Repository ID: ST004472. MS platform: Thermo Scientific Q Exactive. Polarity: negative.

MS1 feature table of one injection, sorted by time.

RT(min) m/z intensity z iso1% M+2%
13.68 267.072 2.5e5 - - -
13.68 228.099 1.6e5 - - -
13.68 475.111 1.6e5 - - -
13.68 260.089 1.3e5 - - -
13.68 114.964 1.2e5 - - -
13.68 268.049 1.2e5 - - -
13.71 563.179 8.7e5 1 14 -
13.71 521.132 6.8e5 - - -
13.71 168.027 5.5e5 - - -
13.71 276.108 3.3e5 - - -
13.71 104.002 2.9e5 - - -
13.71 315.080 2.7e5 - - -
13.71 104.070 2.7e5 - - -
13.71 129.067 2.6e5 - - -
13.71 127.989 2.3e5 - - -
13.71 293.099 2.3e5 - - -
13.71 766.107 2.1e5 - - -
13.71 160.007 2.1e5 - - -
13.71 157.087 1.5e5 - - -
13.71 289.177 1.3e5 - - -
13.71 86.025 1.2e5 - - -
13.71 228.036 1.2e5 - - -
13.74 305.901 8.0e5 - - -
13.74 331.055 7.8e5 - - -
13.74 491.085 5.6e5 - - -
13.74 651.116 4.2e5 - - -
13.74 128.081 2.0e5 - - -
13.74 318.096 1.8e5 - - -
13.74 102.088 1.8e5 - - -
13.74 116.035 1.6e5 - - -
13.74 115.043 1.4e5 - - -
13.74 330.071 1.4e5 - - -
13.74 78.958 1.4e5 - - -
13.74 105.032 1.1e5 - - -
13.76 145.988 7.9e5 1 11 -
13.76 292.072 3.7e5 - - -
13.76 361.138 3.2e5 - - -
13.76 289.044 3.1e5 - - -
13.76 399.045 1.4e5 - - -
13.76 88.988 1.3e5 - - -
13.76 294.069 1.1e5 - - -
13.76 186.038 1.1e5 - - -
13.79 440.132 7.4e5 - - -
13.79 100.040 2.8e5 - - -
13.79 563.123 2.1e5 - - -
13.79 327.000 1.8e5 - - -
13.79 601.135 1.6e5 - - -
13.79 471.151 1.6e5 - - -
13.79 399.057 1.4e5 - - -
13.79 317.039 1.3e5 - - -
13.79 148.043 1.3e5 - - -
13.79 245.114 1.3e5 - - -
13.79 218.103 1.1e5 - - -
13.81 72.009 8.9e5 - - -
13.81 120.012 6.3e5 - - -
13.81 127.051 6.3e5 - - -
13.81 335.065 4.3e5 - - -
13.81 142.051 4.3e5 - - -
13.81 130.051 3.3e5 - - -
13.81 512.070 2.5e5 - - -
13.81 203.067 2.2e5 - - -
13.81 401.528 2.2e5 - - -
13.81 106.039 1.9e5 - - -
13.81 136.088 1.8e5 - - -
13.81 258.038 1.8e5 - - -
13.81 140.012 1.6e5 - - -
13.81 247.093 1.5e5 - - -
13.81 152.995 1.5e5 - - -
13.81 456.163 1.5e5 - - -
13.81 478.088 1.1e5 - - -
13.83 93.046 9.1e5 - - -
13.83 381.988 8.5e5 1 10 18
13.83 247.033 7.4e5 - - -
13.83 281.108 5.9e5 - - -
13.83 442.009 5.5e5 - - -
13.83 110.072 4.2e5 - - -
13.83 261.049 3.7e5 - - -
13.83 295.994 3.7e5 - - -
13.83 379.955 3.0e5 - - -
13.83 230.007 2.8e5 - - -
13.83 155.059 2.5e5 - - -
13.83 137.035 2.4e5 - - -
13.83 123.048 1.9e5 - - -
13.83 357.047 1.7e5 - - -
13.83 145.098 1.6e5 - - -
13.83 215.046 1.3e5 - - -
13.83 349.981 1.2e5 - - -
13.83 239.968 1.2e5 - - -
13.83 301.947 1.1e5 - - -
13.86 359.043 6.7e5 - - -
13.86 410.002 6.2e5 - - -
13.86 243.039 5.8e5 - - -
13.86 112.937 5.7e5 - - -
13.86 224.165 4.3e5 - - -
13.86 268.947 3.7e5 - - -
13.86 479.965 3.4e5 - - -
13.86 263.097 3.1e5 - - -
13.86 297.060 2.8e5 - - -
13.86 379.144 2.4e5 - - -
13.86 353.077 2.4e5 - - -
13.86 204.986 2.3e5 - - -
13.86 299.002 2.0e5 - - -
13.86 507.979 1.9e5 - - -
13.86 169.986 1.9e5 - - -
13.86 288.060 1.4e5 - - -
13.89 267.963 9.5e5 1 9 16
13.89 304.115 5.7e5 - - -
13.89 272.065 5.3e5 1 15 -
13.89 172.001 5.2e5 - - -
13.89 365.940 3.6e5 - - -
13.89 457.020 3.1e5 - - -
13.89 299.989 3.1e5 - - -
13.89 342.071 3.1e5 - - -
13.89 370.042 2.9e5 - - -
13.89 397.966 2.8e5 - - -
13.89 97.977 2.7e5 - - -
13.89 577.942 1.6e5 - - -
13.89 341.016 1.5e5 - - -
13.89 285.086 1.3e5 - - -
13.89 314.005 1.1e5 - - -
13.92 110.985 5.3e5 - - -
13.92 78.959 3.7e5 - - -
13.92 184.092 2.4e5 - - -
13.92 337.945 2.0e5 - - -
13.92 289.995 1.8e5 - - -
13.92 159.051 1.6e5 - - -
13.92 495.943 1.4e5 - - -
13.92 681.986 1.4e5 - - -
13.92 463.916 1.3e5 - - -
13.92 240.952 1.1e5 - - -
13.94 646.875 7.3e5 1 19 27
13.94 252.039 7.1e5 1 9 -
13.94 302.533 4.3e5 2 24 -
13.94 143.970 3.2e5 - - -
13.94 742.007 3.1e5 - - -
13.94 356.940 2.7e5 - - -
13.94 744.852 2.6e5 - - -
13.94 779.963 2.5e5 - - -
13.94 208.962 2.5e5 - - -
13.94 328.900 2.2e5 - - -
13.94 786.788 1.8e5 - - -
13.94 352.734 1.7e5 - - -
13.94 350.016 1.7e5 - - -
13.94 338.929 1.4e5 - - -
13.94 330.898 1.3e5 - - -
13.94 440.047 1.3e5 - - -
13.94 412.908 1.3e5 - - -
13.94 396.979 1.2e5 - - -
13.94 366.924 1.1e5 - - -
13.97 588.834 9.6e5 1 13 52
13.97 686.811 7.2e5 1 15 56
13.97 354.926 6.4e5 - - -
13.97 648.852 6.3e5 1 19 54
13.97 444.033 4.7e5 - - -
13.97 159.965 4.5e5 - - -
13.97 784.787 3.8e5 - - -
13.97 350.869 3.1e5 - - -
13.97 604.864 2.4e5 - - -
13.97 492.836 2.2e5 - - -
13.97 454.918 2.0e5 - - -
13.97 448.846 1.7e5 - - -
13.97 189.051 1.6e5 - - -
13.97 255.100 1.6e5 - - -
13.97 882.764 1.4e5 - - -
13.97 590.811 1.4e5 - - -
13.97 454.880 1.3e5 - - -
13.97 356.922 1.3e5 - - -
13.97 258.964 1.2e5 - - -
13.97 884.751 1.1e5 - - -
13.97 172.985 1.1e5 - - -
13.97 384.867 1.1e5 - - -
14.00 212.957 6.1e5 - - -
14.00 137.996 5.1e5 - - -
14.00 430.844 4.5e5 - - -
14.00 256.947 4.0e5 - - -
14.00 252.892 3.1e5 - - -
14.00 484.813 2.9e5 - - -
14.00 624.801 2.4e5 - - -
14.00 386.836 2.0e5 - - -
14.00 394.859 1.9e5 - - -
14.00 542.009 1.8e5 - - -
14.00 651.096 1.3e5 - - -
14.00 216.994 1.1e5 - - -
14.02 171.006 8.5e5 - - -
14.02 332.868 8.1e5 - - -
14.02 292.914 7.6e5 - - -
14.02 526.823 4.1e5 - - -
14.02 174.016 3.9e5 - - -
14.02 613.139 3.5e5 - - -
14.02 98.964 3.2e5 - - -
14.02 97.959 2.9e5 - - -
14.02 134.916 2.6e5 - - -
14.02 234.891 2.5e5 - - -
14.02 160.949 2.1e5 - - -
14.02 192.957 1.5e5 - - -
14.02 158.058 1.3e5 - - -
14.02 535.036 1.2e5 - - -
14.02 268.983 1.1e5 - - -
14.05 392.017 5.9e5 - - -
14.05 115.040 5.5e5 - - -
14.05 96.990 5.2e5 - - -
14.05 609.023 4.1e5 - - -
14.05 700.980 2.9e5 - - -
14.05 274.177 2.5e5 - - -
14.05 798.033 2.2e5 - - -
14.05 154.123 2.1e5 - - -
14.05 858.055 2.1e5 - - -
14.05 79.957 2.0e5 - - -
14.05 228.118 1.7e5 - - -
14.05 341.109 1.5e5 - - -
14.05 401.130 1.4e5 - - -
14.05 119.976 1.3e5 - - -
14.08 540.053 9.5e5 1 17 -
14.08 314.896 9.3e5 - - -
14.08 221.030 9.3e5 - - -
14.08 216.919 8.7e5 - - -
14.08 571.067 7.8e5 - - -
14.08 126.905 7.2e5 - - -
14.08 252.486 6.9e5 - - -
14.08 376.906 6.4e5 - - -
14.08 158.939 5.6e5 - - -
14.08 93.046 5.2e5 - - -
14.08 490.914 3.8e5 - - -
14.08 304.061 3.8e5 - - -
14.08 474.883 2.9e5 - - -
14.08 376.022 2.9e5 - - -
14.08 532.925 2.9e5 - - -
14.08 398.025 2.9e5 - - -
14.08 578.009 2.9e5 - - -
14.08 568.057 2.7e5 - - -
14.08 120.012 2.2e5 - - -
14.08 505.978 2.2e5 - - -
14.08 436.945 2.2e5 - - -
14.08 700.056 2.0e5 - - -
14.08 307.114 1.4e5 - - -
14.08 99.926 1.2e5 - - -
14.10 587.029 9.2e5 1 20 -
14.10 360.932 6.4e5 - - -
14.10 298.922 6.2e5 - - -
14.10 516.950 4.9e5 - - -
14.10 474.940 4.6e5 - - -
14.10 196.994 3.6e5 - - -
14.10 376.043 3.5e5 - - -
14.10 842.081 3.0e5 - - -
14.10 375.038 2.9e5 - - -
14.10 684.083 2.7e5 - - -
14.10 593.049 2.5e5 - - -
14.10 215.033 2.4e5 - - -
14.10 405.031 2.2e5 - - -
14.10 382.051 1.9e5 - - -
14.10 251.989 1.9e5 - - -
14.10 96.929 1.8e5 - - -
14.10 117.929 1.8e5 - - -
14.10 225.061 1.8e5 - - -
14.10 380.925 1.7e5 - - -
14.10 366.015 1.6e5 - - -
14.13 328.058 8.4e5 - - -
14.13 200.945 8.1e5 - - -
14.13 196.983 7.9e5 - - -
14.13 94.980 6.6e5 - - -
14.13 120.016 5.0e5 - - -
14.13 826.107 4.7e5 - - -
14.13 282.948 4.3e5 - - -
14.13 87.009 4.3e5 - - -
14.13 360.048 4.1e5 - - -
14.13 442.935 3.9e5 - - -
14.13 463.977 3.7e5 - - -
14.13 669.032 3.6e5 - - -
14.13 82.003 3.2e5 - - -
14.13 410.062 3.1e5 - - -
14.13 125.024 2.9e5 - - -
14.13 227.065 2.8e5 - - -
14.13 545.980 2.7e5 - - -
14.13 181.035 2.7e5 - - -
14.13 598.954 2.4e5 - - -
14.13 382.030 2.4e5 - - -
14.13 121.041 2.0e5 - - -
14.13 166.984 2.0e5 - - -
14.13 704.917 1.9e5 - - -
14.13 137.027 1.8e5 - - -
14.13 204.970 1.5e5 - - -
14.13 614.927 1.1e5 - - -
14.13 101.006 1.1e5 - - -
14.15 200.054 7.5e5 - - -
14.15 524.937 6.0e5 - - -
14.15 359.064 5.4e5 - - -
14.15 180.037 5.1e5 - - -
14.15 180.041 4.3e5 - - -
14.15 261.059 3.9e5 - - -
14.15 540.969 3.8e5 - - -
14.15 197.048 3.6e5 - - -
14.15 156.028 2.8e5 - - -
14.15 258.047 2.3e5 - - -
14.15 415.062 2.2e5 - - -
14.15 441.067 1.9e5 - - -
14.15 176.044 1.9e5 - - -
14.15 214.033 1.6e5 - - -
14.15 236.999 1.5e5 - - -
14.15 403.083 1.5e5 - - -
14.15 448.019 1.4e5 - - -
14.15 76.970 1.3e5 - - -
14.15 202.016 1.3e5 - - -
14.17 275.125 8.0e5 - - -
14.17 297.106 6.1e5 - - -
14.17 688.944 5.9e5 - - -
14.17 606.941 5.4e5 - - -
14.17 236.015 2.8e5 - - -
14.17 384.950 2.2e5 - - -
14.17 548.957 2.0e5 - - -
14.17 113.024 2.0e5 - - -
14.17 168.028 1.9e5 - - -
14.17 318.018 1.3e5 - - -
14.19 530.006 8.2e5 1 13 -
14.19 368.977 4.0e5 - - -
14.19 319.089 3.8e5 - - -
14.19 680.957 3.8e5 - - -
14.19 268.041 3.4e5 - - -
14.19 466.953 2.9e5 - - -
14.19 508.025 2.5e5 - - -
14.19 908.109 2.1e5 - - -
14.19 265.075 2.1e5 - - -
14.19 794.965 2.0e5 - - -
14.19 307.997 1.9e5 - - -
14.19 364.060 1.7e5 - - -
14.19 658.975 1.7e5 - - -
14.19 287.100 1.6e5 - - -
14.19 296.952 1.5e5 - - -
14.19 778.933 1.4e5 - - -
14.21 300.001 9.1e5 - - -
14.21 664.983 9.1e5 1 26 -
14.21 918.978 6.1e5 - - -
14.21 532.982 5.8e5 - - -
14.21 606.997 5.3e5 - - -
14.21 601.008 4.6e5 - - -
14.21 623.982 4.3e5 2 53 -
14.21 852.949 4.2e5 - - -
14.21 568.985 4.1e5 - - -
14.21 450.979 3.9e5 - - -
14.21 435.152 3.7e5 - - -
14.21 579.026 3.4e5 - - -
14.21 926.966 3.2e5 - - -
14.21 289.010 3.1e5 - - -
14.21 712.962 2.6e5 - - -
14.21 201.020 2.4e5 - - -
14.21 401.091 2.3e5 - - -
14.21 659.001 2.1e5 - - -
14.21 157.011 2.1e5 - - -
14.21 200.972 2.0e5 - - -
14.21 934.952 1.7e5 - - -
14.23 746.986 6.2e5 - - -
14.23 353.149 5.0e5 - - -
14.23 770.947 5.0e5 - - -
14.23 198.975 5.0e5 - - -
14.23 259.022 4.8e5 - - -
14.23 413.170 4.8e5 - - -
14.23 614.985 4.4e5 - - -
14.23 612.009 4.3e5 - - -
14.23 696.989 4.2e5 - - -
14.23 622.991 4.2e5 - - -
14.23 411.991 4.1e5 - - -
14.23 141.066 3.8e5 - - -
14.23 762.960 3.8e5 - - -
14.23 828.988 3.7e5 - - -
14.23 778.991 3.5e5 - - -
14.23 341.025 3.4e5 - - -
14.23 630.959 3.2e5 - - -
14.23 282.975 2.7e5 - - -
14.23 432.045 2.6e5 - - -
14.23 514.048 2.2e5 - - -
14.23 592.027 2.0e5 - - -
14.23 942.941 2.0e5 - - -
14.23 627.978 2.0e5 - - -
14.23 910.990 2.0e5 - - -
14.23 340.050 2.0e5 - - -
14.23 212.090 1.9e5 - - -
14.23 608.991 1.1e5 - - -
14.24 425.081 7.3e5 - - -
14.24 122.022 5.7e5 - - -
14.24 447.062 4.9e5 - - -
14.24 844.962 3.1e5 - - -
14.24 350.044 2.6e5 - - -
14.24 704.994 2.2e5 - - -
14.24 449.008 2.1e5 - - -
14.24 735.006 2.0e5 - - -
14.26 142.996 8.7e5 - - -
14.26 142.075 2.9e5 - - -
14.28 141.966 5.5e5 - - -
14.28 128.004 3.8e5 - - -
14.28 191.020 3.0e5 - - -
14.28 140.009 2.4e5 - - -
14.28 155.033 2.3e5 - - -
14.28 100.010 2.0e5 - - -
14.28 715.994 1.9e5 - - -
14.30 276.949 9.0e5 - - -
14.30 358.953 5.2e5 - - -
14.30 227.087 3.8e5 - - -
14.30 652.960 3.0e5 - - -
14.30 545.944 2.6e5 - - -
14.30 458.990 2.5e5 - - -
14.30 140.798 2.1e5 - - -
